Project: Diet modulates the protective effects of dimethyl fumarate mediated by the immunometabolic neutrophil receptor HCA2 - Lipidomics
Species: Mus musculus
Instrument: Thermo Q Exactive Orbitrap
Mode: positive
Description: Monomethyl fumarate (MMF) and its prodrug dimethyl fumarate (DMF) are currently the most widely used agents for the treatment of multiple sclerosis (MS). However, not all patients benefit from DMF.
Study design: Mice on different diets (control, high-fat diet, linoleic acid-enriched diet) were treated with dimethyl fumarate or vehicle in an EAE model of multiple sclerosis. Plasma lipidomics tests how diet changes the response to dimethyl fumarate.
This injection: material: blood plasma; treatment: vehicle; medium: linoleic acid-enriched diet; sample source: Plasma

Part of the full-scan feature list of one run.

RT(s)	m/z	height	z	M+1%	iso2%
446	1142.293	2.0e6	2	119	-
446	1532.568	1.6e6	1	64	-
446	693.445	1.6e6	1	44	-
446	742.536	1.5e6	1	48	-
446	1167.299	1.4e6	2	191	-
446	1129.784	1.4e6	2	109	-
446	1360.979	9.0e5	-	-	-
446	1453.070	8.5e5	-	-	-
446	1494.047	6.8e5	1	121	-
446	1011.698	5.4e5	2	128	-
446	1650.067	5.0e5	-	-	-
446	1104.275	4.8e5	2	103	-
449	820.506	1.5e7	1	44	11
449	1117.284	7.3e6	2	123	-
449	798.562	6.4e6	1	54	-
449	768.493	5.5e6	1	45	15
449	623.503	3.8e6	1	44	-
449	1152.283	2.3e6	-	-	-
449	888.493	1.8e6	1	35	-
449	1507.559	1.5e6	-	-	-
449	837.495	1.4e6	1	43	-
449	689.149	1.3e6	3	169	-
449	810.478	1.2e6	-	-	-
449	834.520	1.1e6	-	-	-
449	1567.051	9.1e5	-	-	-
449	1600.050	9.0e5	-	-	-
449	789.584	8.3e5	-	-	-
449	573.487	7.5e5	-	-	-
449	704.827	7.3e5	-	-	-
449	956.479	6.8e5	-	-	-
449	989.684	5.7e5	2	125	-
449	784.569	5.6e5	-	-	-
449	812.477	5.0e5	-	-	-
449	1598.038	4.3e5	-	-	-
453	1024.707	3.2e6	2	103	-
453	826.592	2.1e6	-	-	-
453	900.558	1.4e6	-	-	-
453	674.473	1.1e6	3	111	-
453	1155.301	7.0e5	2	141	-
453	967.674	6.8e5	2	137	-
453	1645.043	3.7e5	-	-	-
456	1486.081	9.6e6	1	111	52
456	1508.063	9.3e6	1	90	-
456	1534.077	6.3e6	1	83	-
456	1002.693	4.4e6	2	102	-
456	802.591	2.7e6	1	58	-
456	756.497	2.4e6	-	-	-
456	824.578	2.4e6	1	49	-
456	1143.297	1.9e6	2	114	-
456	1441.070	1.7e6	1	119	-
456	743.568	1.7e6	-	-	-
456	523.472	1.5e6	1	30	-
456	1576.051	1.4e6	1	81	-
456	809.684	7.2e5	-	-	-
456	828.607	6.5e5	-	-	-
456	1521.060	5.9e5	-	-	-
459	711.541	1.8e7	1	43	12
459	721.585	8.3e6	1	48	8
459	846.522	7.3e6	1	48	12
459	880.583	6.4e6	1	59	19
459	792.552	5.7e6	1	61	-
459	1512.098	5.5e6	1	90	44
459	1558.079	4.0e6	1	107	-
459	826.537	3.6e6	-	-	-
459	1467.087	2.3e6	1	107	-
459	794.509	2.2e6	1	53	-
459	1249.737	2.1e6	-	-	-
459	1227.753	1.9e6	1	75	-
459	1168.810	1.6e6	2	75	-
459	1181.316	1.1e6	2	99	-
459	914.508	9.5e5	-	-	-
459	1603.076	9.3e5	-	-	-
459	814.534	8.6e5	1	75	-
459	708.552	6.9e5	-	-	-
459	800.525	6.4e5	-	-	-
459	659.797	5.8e5	-	-	-
459	1546.072	5.0e5	-	-	-
459	660.467	4.8e5	-	-	-
462	549.487	7.8e6	1	41	-
462	1584.096	6.3e6	1	94	-
462	896.537	6.1e6	1	49	-
462	980.680	3.9e6	2	110	-
462	1634.113	3.7e6	1	106	54
462	1612.131	3.7e6	1	104	53
462	738.506	2.9e6	1	45	-
462	844.523	2.2e6	1	58	-
462	831.498	1.7e6	-	-	-
462	597.486	1.4e6	-	-	-
462	809.519	1.4e6	1	36	-
462	1206.325	1.3e6	2	134	-
462	964.524	7.6e5	-	-	-
462	815.599	7.4e5	-	-	-
462	804.044	6.6e5	-	-	-
462	1626.076	6.2e5	-	-	-
462	1202.800	5.1e5	-	-	-
465	692.522	8.3e6	1	45	11
465	734.576	6.7e6	1	44	13
465	554.513	4.4e6	1	33	-
465	572.524	3.6e6	-	-	-
465	688.491	1.8e6	1	43	-
